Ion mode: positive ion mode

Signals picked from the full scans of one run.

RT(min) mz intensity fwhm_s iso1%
0.76 506.501 2.8e5 9 -
0.76 521.257 2.2e5 9 -
0.76 526.519 1.8e5 9 50
0.77 529.495 2.0e6 9 -
0.77 531.511 7.9e5 9 41
0.77 517.496 3.5e5 9 -
0.77 503.084 1.7e5 9 -
0.77 521.435 1.7e5 9 48
0.77 540.570 1.5e5 9 -
0.77 540.885 1.5e5 9 -
0.77 521.381 1.3e5 9 -
0.77 532.489 1.3e5 9 -
0.78 538.538 4.8e6 9 -
0.78 507.329 2.1e6 9 -
0.78 536.475 8.7e5 9 -
0.78 519.513 5.0e5 9 -
0.78 513.412 4.5e5 9 -
0.78 545.528 4.5e5 9 -
0.78 532.439 4.0e5 9 -
0.78 531.385 2.0e5 9 -
0.78 516.416 1.8e5 9 -
0.78 547.359 1.7e5 9 -
0.78 543.476 1.7e5 9 -
0.78 523.892 1.2e5 9 -
0.79 507.514 1.5e6 9 -
0.79 527.480 1.2e6 9 -
0.79 540.534 1.1e6 9 -
0.79 525.287 7.0e5 9 -
0.79 523.303 6.6e5 9 35
0.79 524.540 5.6e5 9 -
0.79 503.377 2.1e5 9 -
0.79 525.251 1.9e5 9 -
0.79 515.443 1.7e5 9 -
0.79 532.261 1.5e5 9 -
0.79 520.602 1.5e5 9 -
0.79 537.466 1.3e5 4 -
0.79 510.555 1.3e5 9 -
0.79 537.824 1.3e5 9 -
0.79 519.868 1.2e5 9 -
0.81 540.447 2.8e5 9 42
0.81 547.432 1.8e5 9 -
0.81 537.949 1.5e5 9 -
0.81 545.491 1.3e5 9 -
0.82 549.487 4.2e6 9 -
0.82 539.883 9.3e5 9 -
0.82 536.886 7.5e5 9 -
0.82 508.333 6.7e5 9 -
0.82 513.356 5.6e5 9 33
0.82 541.261 4.3e5 9 29
0.82 522.035 3.8e5 9 17
0.82 546.613 3.5e5 9 -
0.82 545.346 3.0e5 9 -
0.82 512.245 2.1e5 9 -
0.82 519.402 2.0e5 9 35
0.82 517.459 1.6e5 9 -
0.82 511.284 1.5e5 9 -
0.82 531.350 1.4e5 9 -
0.83 534.533 9.2e5 9 -
0.83 545.456 7.4e5 9 38
0.83 523.973 4.3e5 9 -
0.83 502.467 3.8e5 9 -
0.83 531.485 3.6e5 9 -
0.83 546.530 2.0e5 9 -
0.83 511.340 1.8e5 9 -
0.83 525.374 1.6e5 9 -
0.83 518.319 1.5e5 9 -
0.83 523.526 1.3e5 9 -
0.83 547.055 1.2e5 9 -
0.83 503.407 1.2e5 9 -
0.84 537.489 3.6e6 9 -
0.84 521.456 2.7e6 9 39
0.84 524.475 2.2e6 9 -
0.84 535.545 2.1e6 9 -
0.84 543.511 1.4e6 9 -
0.84 517.370 1.2e6 9 29
0.84 515.008 7.1e5 9 14
0.84 547.544 5.9e5 9 47
0.84 548.474 5.2e5 9 -
0.84 541.537 4.5e5 9 -
0.84 520.332 3.6e5 9 46
0.84 520.439 3.0e5 9 -
0.84 535.918 2.6e5 9 -
0.84 508.441 2.6e5 9 -
0.84 539.494 2.5e5 9 -
0.84 510.525 2.4e5 9 -
0.84 524.009 2.3e5 9 39
0.84 513.466 2.1e5 9 -
0.84 534.923 1.2e5 9 -
0.84 546.926 1.2e5 9 -
0.85 535.472 2.3e6 9 -
0.85 509.456 1.8e6 9 36
0.85 508.545 1.5e6 9 -
0.85 522.597 1.3e6 9 -
0.85 539.540 9.5e5 9 -
0.85 538.398 8.6e5 9 -
0.85 530.498 7.8e5 9 -
0.85 533.455 7.6e5 9 43
0.85 508.517 5.9e5 9 -
0.85 511.243 5.1e5 9 -
0.85 510.282 4.7e5 9 -
0.85 504.629 4.3e5 9 -
0.85 505.423 2.5e5 9 -
0.85 525.543 2.4e5 9 -
0.85 526.291 2.0e5 9 -
0.85 515.262 1.7e5 9 -
0.85 526.555 1.6e5 9 -
0.85 524.966 1.4e5 9 -
0.85 527.298 1.3e5 9 -
0.90 567.330 6.1e5 9 35
0.91 561.397 6.1e5 9 35
0.91 557.438 2.2e5 9 36
0.91 550.447 1.3e5 9 -
0.93 551.894 4.1e5 9 13
0.93 556.442 3.3e5 9 -
0.93 562.491 2.1e5 9 -
0.93 551.631 1.8e5 9 -
0.93 578.374 1.3e5 9 -
0.93 586.538 1.3e5 9 -
0.93 590.519 1.2e5 9 -
0.93 567.800 1.2e5 9 -
0.94 563.376 1.3e5 9 -
0.95 551.355 1.5e6 9 31
0.95 599.390 8.5e5 9 -
0.95 578.585 2.9e5 9 41
0.95 575.575 2.2e5 9 -
0.95 587.500 1.5e5 9 -
0.96 593.941 3.6e5 9 -
0.96 550.557 3.6e5 9 42
0.96 577.371 3.1e5 9 -
0.96 575.285 2.7e5 9 30
0.96 575.104 2.0e5 9 -
0.96 566.606 1.4e5 9 -
0.96 590.556 1.3e5 9 -
0.97 558.559 3.2e5 9 -
0.97 587.574 2.8e5 9 -
0.97 565.910 2.6e5 9 -
0.97 552.571 2.5e5 9 46
0.97 597.488 2.1e5 9 51
0.97 585.287 2.0e5 9 -
0.97 591.433 1.8e5 9 -
0.97 562.870 1.5e5 9 -
0.97 579.293 1.5e5 9 -
0.97 555.364 1.1e5 9 -
0.98 562.563 4.0e5 9 -
0.98 599.572 2.6e5 9 -
0.98 592.536 1.7e5 9 -
0.98 562.524 1.6e5 9 -
0.98 568.306 1.3e5 9 -
1.00 589.480 8.0e5 9 -
1.00 595.381 7.1e5 9 -
1.00 589.591 3.5e5 9 -
1.00 591.887 3.0e5 9 20
1.00 571.506 2.0e5 9 28
1.00 553.458 1.6e5 9 -
1.00 577.443 1.5e5 9 41
1.00 589.813 1.2e5 9 -
1.01 563.319 8.9e5 9 -
1.01 567.572 6.6e5 9 -
1.01 565.601 5.4e5 9 -
1.01 580.537 5.2e5 9 -
1.01 577.481 4.8e5 9 41
1.01 590.426 4.6e5 9 -
1.01 560.132 3.2e5 9 -
1.01 588.417 2.7e5 9 -
1.01 570.530 2.6e5 9 -
1.01 593.502 2.5e5 9 -
1.01 559.471 2.1e5 9 -
1.01 562.588 1.6e5 9 -
1.01 582.529 1.6e5 9 -
1.01 550.467 1.6e5 9 -
1.01 576.572 1.5e5 9 -
1.01 587.892 1.5e5 9 -
1.02 561.310 1.2e7 9 -
1.02 552.507 2.8e6 9 17
1.02 575.502 2.6e6 9 -
1.02 555.511 2.3e6 9 37
1.02 593.597 1.6e6 9 -
1.02 551.328 1.4e6 9 -
1.02 559.295 1.2e6 9 -
1.02 571.542 8.8e5 9 41
1.02 585.557 8.8e5 9 -
1.02 589.555 7.6e5 9 -
1.02 571.472 5.1e5 9 36
1.02 554.905 5.0e5 9 -
1.02 560.869 3.9e5 9 -
1.02 567.302 3.8e5 9 -
1.02 591.532 3.5e5 9 -
1.02 595.470 3.1e5 9 -
1.02 587.468 3.0e5 9 49
1.02 597.557 3.0e5 9 -
1.02 589.428 2.7e5 9 -
1.02 565.283 1.7e5 9 -
1.02 580.601 1.6e5 4 -
1.02 597.936 1.5e5 9 -
1.02 569.491 1.4e5 9 -
1.02 551.967 1.3e5 9 -
1.02 560.904 1.3e5 9 -
1.02 584.472 1.2e5 9 -
1.09 620.314 1.8e5 9 -
1.12 628.354 1.1e5 9 -
